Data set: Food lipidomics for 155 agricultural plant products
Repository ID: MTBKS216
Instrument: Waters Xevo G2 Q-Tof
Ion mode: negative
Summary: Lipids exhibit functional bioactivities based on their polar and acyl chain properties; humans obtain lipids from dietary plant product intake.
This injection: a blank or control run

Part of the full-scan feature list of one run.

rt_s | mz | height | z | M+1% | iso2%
751 | 130.041 | 9.5e1 | - | - | -
751 | 269.066 | 4.2e1 | - | - | -
751 | 130.994 | 9.5e1 | - | - | -
752 | 182.837 | 1.3e2 | - | - | -
753 | 320.713 | 2.9e2 | - | - | -
753 | 485.284 | 9.3e1 | - | - | -
753 | 158.974 | 2.7e2 | - | - | -
754 | 130.992 | 7.6e1 | - | - | -
754 | 106.042 | 1.9e2 | - | - | -
754 | 187.944 | 1.7e2 | - | - | -
754 | 146.880 | 1.2e2 | - | - | -
755 | 144.882 | 3.9e2 | - | - | -
755 | 138.023 | 2.2e2 | - | - | -
755 | 150.067 | 1.0e2 | - | - | -
755 | 492.120 | 1.0e2 | - | - | -
755 | 197.811 | 2.1e2 | - | - | -
755 | 288.759 | 2.8e2 | - | - | -
755 | 255.827 | 1.6e2 | - | - | -
756 | 160.893 | 2.9e2 | - | - | -
756 | 201.110 | 8.0e1 | - | - | -
756 | 249.915 | 7.3e1 | - | - | -
756 | 121.039 | 3.1e2 | - | - | -
756 | 324.714 | 1.9e2 | - | - | -
756 | 231.931 | 1.2e2 | - | - | -
756 | 139.007 | 1.5e2 | - | - | -
756 | 141.936 | 1.0e2 | - | - | -
756 | 111.009 | 9.4e1 | - | - | -
757 | 320.715 | 3.5e2 | - | - | -
757 | 189.864 | 1.3e2 | - | - | -
757 | 148.049 | 1.1e2 | - | - | -
757 | 158.975 | 2.8e2 | - | - | -
757 | 201.959 | 1.1e2 | - | - | -
758 | 107.026 | 1.5e2 | - | - | -
758 | 130.995 | 1.1e2 | - | - | -
758 | 144.054 | 1.0e2 | - | - | -
758 | 123.057 | 1.9e2 | - | - | -
758 | 142.882 | 2.6e2 | - | - | -
758 | 144.889 | 1.4e2 | - | - | -
759 | 139.050 | 6.9e1 | - | - | -
759 | 100.935 | 2.6e2 | - | - | -
759 | 299.201 | 2.6e2 | - | - | -
760 | 162.841 | 2.2e2 | - | - | -
760 | 144.878 | 1.8e2 | - | - | -
760 | 144.884 | 3.8e2 | - | - | -
760 | 219.854 | 2.8e2 | - | - | -
760 | 182.839 | 1.4e2 | - | - | -
761 | 168.987 | 1.0e2 | - | - | -
762 | 123.056 | 1.5e2 | - | - | -
762 | 142.882 | 3.6e2 | - | - | -
762 | 299.204 | 3.0e2 | - | - | -
762 | 100.931 | 2.0e2 | - | - | -
762 | 106.044 | 1.6e2 | - | - | -
763 | 158.977 | 1.8e2 | - | - | -
764 | 144.882 | 3.0e2 | - | - | -
764 | 430.636 | 1.2e2 | - | - | -
764 | 221.840 | 2.0e2 | - | - | -
764 | 134.040 | 1.4e2 | - | - | -
764 | 142.887 | 1.9e2 | - | - | -
764 | 107.025 | 1.6e2 | - | - | -
764 | 160.839 | 1.1e2 | - | - | -
764 | 119.027 | 6.8e1 | - | - | -
765 | 162.838 | 1.5e2 | - | - | -
765 | 130.995 | 1.3e2 | - | - | -
765 | 110.038 | 8.3e1 | - | - | -
765 | 187.942 | 1.6e2 | - | - | -
766 | 320.714 | 2.8e2 | - | - | -
766 | 671.459 | 1.8e2 | - | - | -
766 | 255.824 | 2.1e2 | - | - | -
766 | 124.048 | 1.1e2 | - | - | -
767 | 157.929 | 2.3e2 | - | - | -
767 | 218.877 | 1.7e2 | - | - | -
767 | 216.883 | 2.0e2 | - | - | -
767 | 261.889 | 1.1e2 | - | - | -
768 | 137.010 | 2.4e2 | - | - | -
768 | 257.819 | 1.8e2 | - | - | -
768 | 231.931 | 1.6e2 | - | - | -
768 | 144.881 | 3.2e2 | - | - | -
768 | 303.940 | 3.0e2 | - | - | -
768 | 191.020 | 1.6e2 | - | - | -
769 | 191.856 | 1.6e2 | - | - | -
769 | 189.858 | 2.4e2 | - | - | -
769 | 107.024 | 2.2e2 | - | - | -
769 | 142.883 | 2.8e2 | - | - | -
769 | 160.843 | 2.7e2 | - | - | -
769 | 182.839 | 2.4e2 | - | - | -
770 | 134.037 | 1.4e2 | - | - | -
770 | 146.941 | 1.1e2 | - | - | -
770 | 221.844 | 2.8e2 | - | - | -
770 | 143.868 | 1.5e2 | - | - | -
770 | 170.886 | 1.1e2 | - | - | -
770 | 162.838 | 2.6e2 | - | - | -
770 | 174.958 | 2.1e2 | - | - | -
770 | 121.040 | 1.5e2 | - | - | -
770 | 168.889 | 1.1e2 | - | - | -
771 | 144.885 | 2.1e2 | - | - | -
771 | 160.846 | 2.7e2 | - | - | -
771 | 130.039 | 1.4e2 | - | - | -
771 | 197.811 | 2.3e2 | - | - | -
772 | 261.894 | 1.9e2 | - | - | -
772 | 158.976 | 1.1e2 | - | - | -
